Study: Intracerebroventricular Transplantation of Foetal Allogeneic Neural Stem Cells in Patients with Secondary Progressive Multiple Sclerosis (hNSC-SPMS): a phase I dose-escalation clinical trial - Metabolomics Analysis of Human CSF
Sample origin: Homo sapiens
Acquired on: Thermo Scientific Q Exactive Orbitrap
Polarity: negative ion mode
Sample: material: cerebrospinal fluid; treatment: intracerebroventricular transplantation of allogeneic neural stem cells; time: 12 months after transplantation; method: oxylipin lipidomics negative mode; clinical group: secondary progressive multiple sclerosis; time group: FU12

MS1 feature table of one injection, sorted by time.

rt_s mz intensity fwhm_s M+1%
333 651.051 3.8e4 2 41
333 659.082 3.3e4 2 68
333 717.444 3.0e4 4 58
333 301.023 2.4e5 3 -
334 739.088 1.6e5 2 55
334 557.060 1.5e5 3 49
334 785.093 9.3e4 2 59
334 387.097 9.0e4 3 29
334 723.128 7.8e4 3 52
334 721.130 7.0e4 3 -
334 649.035 6.7e4 2 52
334 722.130 6.3e4 3 -
334 775.184 3.8e4 3 55
334 653.089 2.8e4 2 54
334 561.055 2.6e4 3 -
334 672.919 2.3e4 2 -
334 565.016 2.2e4 3 -
334 490.997 2.4e5 2 39
334 734.097 1.5e5 2 57
334 755.133 5.6e4 2 41
334 457.317 4.9e4 3 -
334 641.108 3.9e4 3 -
334 163.061 3.5e4 3 -
334 525.078 3.1e4 3 -
334 740.122 2.9e4 2 -
334 748.146 2.5e4 3 -
334 463.096 2.0e4 1 -
334 625.131 1.9e4 3 -
335 761.133 2.6e5 3 62
335 113.071 1.1e5 3 -
335 657.047 5.9e4 3 61
335 611.115 5.7e4 3 47
335 775.147 5.4e4 2 60
335 759.115 4.3e4 2 66
335 627.055 3.1e4 2 -
335 749.148 2.0e4 2 -
335 160.973 1.9e4 10 -
335 171.102 5.6e4 18 -
335 213.149 4.5e4 15 -
335 185.118 4.4e4 17 -
335 241.181 2.8e4 16 -
335 311.202 2.6e4 7 -
335 242.176 2.4e4 3 -
335 187.133 2.1e4 3 -
336 115.919 2.2e5 7 -
336 537.114 2.0e5 2 41
336 509.010 9.7e4 2 39
336 139.006 8.5e4 5 -
336 667.533 6.4e4 2 42
336 429.195 6.1e4 2 31
336 323.221 6.1e4 5 -
336 504.151 4.2e4 2 -
336 585.510 3.9e4 3 -
336 583.119 3.7e4 2 -
336 519.104 3.4e4 2 -
336 515.052 3.4e4 1 -
336 418.959 3.3e4 3 -
336 257.176 3.2e4 6 -
336 596.102 2.8e4 1 -
336 613.541 2.6e4 2 -
336 729.087 2.4e4 3 -
336 645.066 2.2e4 2 -
336 471.200 2.0e4 2 -
336 298.156 2.0e4 5 -
336 215.092 2.0e4 3 -
336 493.070 2.3e5 2 40
336 375.025 1.4e5 3 36
336 269.212 8.7e4 18 -
336 103.039 8.3e4 3 -
336 407.265 7.8e4 2 -
336 463.234 6.1e4 17 36
336 573.090 5.5e4 3 47
336 451.059 5.1e4 1 -
336 421.030 5.0e4 2 -
336 505.149 4.5e4 2 -
336 627.146 4.4e4 2 -
336 501.152 3.8e4 1 -
336 512.237 2.3e4 8 -
336 131.034 2.2e4 5 -
336 727.085 4.5e4 1 -
337 303.233 2.4e5 2 -
337 253.217 1.8e5 3 -
337 470.198 7.5e4 2 -
337 112.984 2.8e5 6 -
337 283.264 2.3e5 4 -
337 143.045 6.7e4 19 -
337 199.133 6.5e4 1 -
337 145.049 6.0e4 3 -
337 393.070 1.0e5 3 -
337 319.034 6.8e4 3 -
337 340.001 5.8e4 3 -
338 281.016 2.6e5 2 -
338 529.104 1.7e5 3 -
338 208.976 1.7e5 2 -
338 507.917 1.2e5 2 -
338 461.397 1.0e5 3 -
338 241.217 8.0e4 4 -
338 654.090 7.8e4 1 -
338 579.180 7.5e4 4 -
338 462.398 7.1e4 3 -
338 120.960 6.7e4 3 -
338 351.251 4.2e4 4 -
338 505.921 2.8e5 2 -
338 685.172 2.7e5 3 22
338 339.002 2.1e5 3 -
338 120.825 1.8e5 3 -
338 431.124 1.7e5 2 -
338 115.405 1.7e5 3 -
338 639.128 1.5e5 3 51
338 460.843 1.5e5 3 -
338 549.131 1.4e5 4 -
338 635.055 1.3e5 2 -
338 375.060 1.3e5 2 -
338 226.987 1.2e5 1 -
338 355.033 1.1e5 2 -
338 550.131 1.1e5 4 -
338 461.841 8.7e4 2 -
338 117.927 7.6e4 5 -
338 103.039 7.5e4 1 -
338 120.942 7.0e4 3 -
338 134.893 6.7e4 6 -
338 301.006 6.6e4 3 -
338 505.941 2.8e5 3 -
338 537.134 1.7e5 4 -
338 510.320 1.3e5 2 -
338 633.057 1.2e5 2 -
338 538.132 1.1e5 2 -
338 560.149 9.3e4 4 -
339 240.064 9.4e4 4 -
339 461.385 9.3e4 2 -
339 530.135 4.7e4 2 -
339 583.138 4.5e4 2 -
339 449.045 1.6e5 4 44
339 525.077 9.8e4 2 -
339 491.091 9.6e4 2 -
339 191.019 6.9e4 2 -
339 162.892 3.5e4 7 -
340 103.039 4.5e4 4 -
340 367.264 6.3e4 3 -
341 725.087 2.5e5 2 49
341 279.233 6.0e4 2 -
341 312.497 2.1e5 2 -
341 707.076 2.0e5 2 54
341 460.078 1.4e5 2 -
341 509.010 1.3e5 2 -
341 422.191 6.7e4 4 -
341 340.204 3.7e4 5 -
341 433.103 2.3e5 2 23
341 300.043 1.7e5 2 -
341 581.049 1.7e5 2 44
341 136.047 1.4e5 3 -
341 167.019 1.3e5 4 -
341 211.046 1.2e5 2 -
341 672.147 1.2e5 3 70
341 239.444 9.9e4 1 -
341 717.107 8.8e4 3 65
341 223.375 8.6e4 1 -
341 656.909 8.5e4 2 -
341 222.679 8.1e4 2 -
341 210.066 7.8e4 3 -
341 227.022 6.2e4 2 -
341 297.581 6.0e4 2 -
341 315.658 3.8e4 2 -
341 207.087 3.3e4 4 -
341 206.996 2.6e4 2 -
341 164.818 2.6e5 2 -
341 285.065 1.5e5 2 -
341 137.044 1.4e5 2 -
341 283.086 7.9e4 1 -
341 241.039 6.8e4 3 -
341 133.068 5.9e4 3 -
341 301.041 5.3e4 2 -
341 169.034 4.4e4 2 -
341 748.116 3.7e4 3 -
342 699.186 2.1e5 3 65
342 315.058 2.1e5 3 -
342 499.364 6.9e4 3 -
342 243.053 5.6e4 2 -
342 150.988 4.7e4 3 -
342 433.012 3.2e4 2 -
342 713.201 4.5e4 2 -
342 379.269 4.4e4 11 -
342 697.171 3.8e4 3 -
342 299.259 2.7e4 1 -
343 745.118 7.1e4 5 60
343 312.506 7.1e4 2 -
343 314.659 3.0e4 2 -
343 148.820 1.9e4 2 -
343 505.926 2.8e4 2 -
344 475.132 2.5e5 2 37
344 521.137 1.2e5 2 46
344 785.055 8.0e4 3 64
344 432.033 2.7e4 4 -
344 316.058 2.1e4 3 -
344 751.076 2.1e4 2 -
344 795.148 1.3e5 2 65
344 613.076 1.1e5 2 52
344 789.051 2.3e4 2 -
345 659.027 1.6e5 3 63
345 641.014 2.9e4 7 -
345 115.014 1.9e4 2 -
345 669.121 9.0e4 3 -
345 655.069 5.4e4 1 52
345 313.238 2.3e4 3 -
346 597.080 9.9e4 2 44
346 701.166 2.4e5 3 50
346 423.009 1.1e5 2 31
346 589.070 1.1e5 1 -
346 304.964 1.1e5 2 -
346 539.093 9.4e4 3 -
346 699.149 9.4e4 3 48
346 465.057 9.1e4 2 34
346 538.096 8.2e4 3 -
346 771.117 7.6e4 2 -
346 772.118 7.1e4 1 71
346 682.150 4.7e4 2 70
346 715.181 3.9e4 3 49
346 389.058 3.8e4 3 -
346 232.924 3.1e4 3 -
346 274.972 2.9e4 2 -
346 453.037 2.7e4 2 -
346 419.051 3.0e5 3 29
346 641.107 2.6e5 5 57
346 537.132 2.0e5 2 33
346 522.325 1.2e5 2 -
346 347.011 1.1e5 2 -
346 695.166 9.6e4 3 -
346 710.166 8.1e4 3 58
346 681.152 6.3e4 3 -
346 571.112 5.8e4 4 55
346 703.142 5.3e4 2 -
346 477.343 4.3e4 2 -
346 393.017 4.2e4 1 -
346 301.006 3.4e4 2 -
346 450.079 3.3e4 1 -
346 739.192 3.2e4 3 -
346 713.057 2.2e4 3 -
347 696.147 2.2e5 3 57
347 165.261 2.1e5 1 -
347 463.096 6.1e4 2 -
347 169.034 4.0e4 4 -
347 680.155 3.8e4 3 -
347 520.832 3.8e4 2 -
347 343.053 3.1e4 2 -
347 754.191 3.0e4 2 -
347 113.034 2.4e4 4 -
347 719.150 2.6e5 2 56
347 164.818 1.8e5 1 -
347 773.205 6.5e4 2 -
347 746.168 4.6e4 2 72
347 593.479 2.7e4 4 -
347 210.066 1.1e5 4 -
347 167.019 7.2e4 3 -
347 211.046 5.1e4 5 -
347 227.022 4.1e4 7 -
347 126.018 2.5e4 4 -
348 756.115 9.2e4 2 -
348 755.133 4.4e4 2 -
348 599.060 4.1e4 3 -
348 640.128 3.6e4 3 -
348 581.049 2.4e5 4 59
348 734.096 1.4e5 2 66
348 490.997 1.4e5 5 47
348 643.105 1.1e5 5 48
348 757.115 8.7e4 2 70
348 403.307 4.1e4 2 -
348 774.206 2.6e4 2 -
348 255.233 1.5e5 2 24
348 281.249 6.3e4 2 -
349 447.064 1.1e5 4 38
349 357.014 9.7e4 3 39
349 283.264 4.3e4 2 -
349 667.142 1.7e5 2 55
349 685.152 1.4e5 2 58
349 721.127 7.5e4 2 64
349 152.082 2.2e4 5 -
349 243.053 4.8e4 4 -
349 159.040 3.5e4 3 -
349 237.124 2.8e4 1 -
350 715.126 1.6e5 2 64
350 793.170 1.6e5 2 73
350 797.127 1.1e5 2 67
350 283.086 7.3e4 6 -
350 222.678 6.3e4 2 -
350 238.671 5.4e4 2 -
350 731.122 4.4e4 2 -
350 171.055 3.4e4 4 -
350 262.156 2.6e4 4 -
350 625.149 2.1e5 2 52
350 579.070 1.8e5 2 42
350 223.376 1.2e5 3 -
350 761.151 1.2e5 2 69
350 655.067 1.0e5 2 55
350 239.446 1.0e5 2 -
350 581.105 5.9e4 2 -
350 164.821 5.4e4 3 -
350 222.683 5.0e4 2 -
350 206.996 4.7e4 2 -
351 657.159 1.9e5 20 38
351 565.016 4.2e4 4 -
351 714.056 2.5e4 2 -
351 734.065 7.6e4 3 54
352 659.158 3.2e4 13 -
352 713.056 2.6e4 2 -
352 151.061 3.2e4 4 -
352 135.066 2.0e4 4 -
353 167.045 4.0e4 67 -
353 148.014 2.3e4 6 -
353 152.054 2.3e4 5 -
353 175.097 2.0e4 3 -
353 779.116 1.6e5 2 64
353 283.264 1.3e5 2 -
353 369.301 3.5e4 2 -
354 613.131 7.2e4 4 -
354 773.207 5.2e4 4 61
354 723.146 4.9e4 4 -
354 579.162 3.1e4 2 -
354 719.150 1.6e5 4 74
354 752.195 7.4e4 3 -
354 766.209 4.3e4 2 -
354 767.209 4.2e4 3 -
354 567.089 2.9e5 2 47
354 653.087 2.4e5 5 60
354 563.130 8.3e4 2 40
354 753.195 7.3e4 2 66
354 591.607 5.9e4 1 -
354 768.189 3.7e4 2 -
354 769.188 3.4e4 2 -
354 220.072 2.5e4 4 -
355 240.064 9.8e4 6 -
355 594.632 6.8e4 2 56
355 727.111 3.6e4 2 74
355 196.072 2.6e4 4 -
355 417.071 2.4e4 2 -
355 226.073 2.3e4 3 -
355 667.142 9.8e4 3 67
355 165.261 3.0e4 3 -
355 179.045 2.5e4 21 -
355 175.070 2.5e4 4 -
355 159.019 2.2e4 5 -
355 194.046 2.3e4 12 -
356 722.148 7.0e4 4 -
356 449.313 3.1e4 3 -
356 176.071 2.4e4 4 -
356 150.074 2.1e4 10 -
356 233.093 2.1e4 4 -
356 466.111 2.1e4 3 -
356 202.108 2.0e4 4 -
356 141.030 2.5e4 3 -
356 226.119 2.4e4 4 -
357 151.061 3.3e4 7 -
357 140.045 3.0e4 6 -
357 191.057 2.3e4 6 -
357 767.532 4.3e4 2 -
358 563.468 5.0e4 2 -
358 184.087 2.0e4 3 -
358 491.359 5.3e4 5 -
358 465.304 2.4e4 2 -
358 201.066 2.3e4 5 -
358 253.119 2.0e4 3 -
359 121.003 3.0e4 28 -
359 239.093 2.2e4 7 -
359 115.014 2.1e4 10 -
359 228.078 2.0e4 3 -
359 795.564 5.0e4 2 -
359 781.548 4.3e4 2 -
359 769.548 4.5e4 2 -
359 473.400 4.0e4 2 -
359 160.014 2.9e4 16 -
359 265.156 2.8e4 18 -
360 187.051 2.9e4 17 -
361 115.919 3.0e4 12 -
361 224.104 2.3e4 12 -
361 223.375 2.3e4 3 -
361 165.261 2.3e4 3 -
361 159.040 3.8e4 5 -
361 272.151 2.4e4 10 -
362 497.093 3.3e4 32 -
362 229.073 2.6e4 8 -
362 119.043 2.2e4 9 -
362 163.070 2.0e4 5 -
363 196.072 2.5e4 11 -
363 226.119 2.4e4 7 -
363 211.073 2.4e4 6 -
363 294.146 3.2e4 57 -
363 112.075 3.0e4 10 -
363 233.129 2.3e4 15 -
364 142.015 2.3e4 6 -
364 220.072 2.0e4 4 -
364 212.104 2.0e4 3 -
364 190.087 2.2e4 5 -
364 202.108 2.1e4 5 -
364 160.062 2.4e4 8 -
364 160.070 2.2e4 7 -
365 145.059 2.6e4 8 -
365 248.104 2.3e4 2 -
365 208.097 2.8e4 14 -
365 117.008 2.1e4 5 -
366 186.041 2.0e4 9 -
366 618.477 4.8e4 4 -
